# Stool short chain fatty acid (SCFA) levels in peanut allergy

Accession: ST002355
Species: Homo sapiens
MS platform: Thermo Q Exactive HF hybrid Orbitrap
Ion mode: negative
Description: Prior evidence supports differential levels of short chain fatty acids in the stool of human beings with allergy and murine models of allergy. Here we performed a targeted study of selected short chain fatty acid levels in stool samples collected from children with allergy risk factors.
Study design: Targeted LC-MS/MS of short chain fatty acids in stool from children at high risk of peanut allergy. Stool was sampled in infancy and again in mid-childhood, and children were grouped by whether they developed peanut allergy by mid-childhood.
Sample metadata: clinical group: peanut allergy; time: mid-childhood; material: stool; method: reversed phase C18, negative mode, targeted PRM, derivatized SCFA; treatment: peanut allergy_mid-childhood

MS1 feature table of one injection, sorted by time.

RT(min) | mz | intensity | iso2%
4.03 | 198.880 | 1.3e4 | -
4.04 | 230.885 | 4.0e4 | -
4.04 | 156.066 | 1.9e4 | -
4.04 | 182.903 | 1.3e4 | -
4.05 | 337.862 | 1.9e4 | -
4.05 | 161.893 | 1.3e4 | -
4.06 | 205.937 | 4.7e4 | -
4.06 | 251.995 | 2.4e4 | -
4.06 | 176.960 | 1.9e4 | -
4.07 | 229.874 | 1.6e4 | -
4.07 | 288.937 | 1.5e4 | -
4.07 | 176.022 | 1.4e4 | -
4.07 | 269.856 | 1.5e4 | -
4.08 | 271.855 | 1.8e4 | -
4.08 | 158.892 | 1.3e4 | -
4.09 | 204.936 | 1.4e4 | -
4.09 | 216.062 | 1.3e4 | -
4.09 | 216.909 | 1.5e4 | -
4.09 | 155.057 | 1.3e4 | -
4.10 | 160.843 | 2.6e4 | -
4.10 | 163.941 | 1.9e4 | -
4.10 | 232.944 | 1.8e4 | -
4.10 | 168.905 | 1.7e4 | -
4.10 | 174.914 | 1.0e4 | -
4.10 | 219.862 | 1.6e4 | -
4.10 | 162.933 | 1.4e4 | -
4.11 | 158.046 | 3.1e4 | -
4.11 | 250.888 | 2.3e4 | -
4.11 | 280.825 | 2.1e4 | -
4.11 | 232.871 | 1.1e4 | -
4.11 | 406.847 | 2.1e4 | -
4.11 | 453.787 | 1.5e4 | -
4.11 | 204.936 | 1.4e4 | -
4.11 | 180.060 | 1.1e4 | -
4.11 | 182.899 | 4.2e4 | -
4.11 | 310.864 | 2.6e4 | -
4.11 | 159.981 | 1.7e4 | -
4.11 | 211.830 | 1.5e4 | -
4.11 | 289.106 | 1.2e4 | -
4.11 | 163.026 | 1.2e4 | -
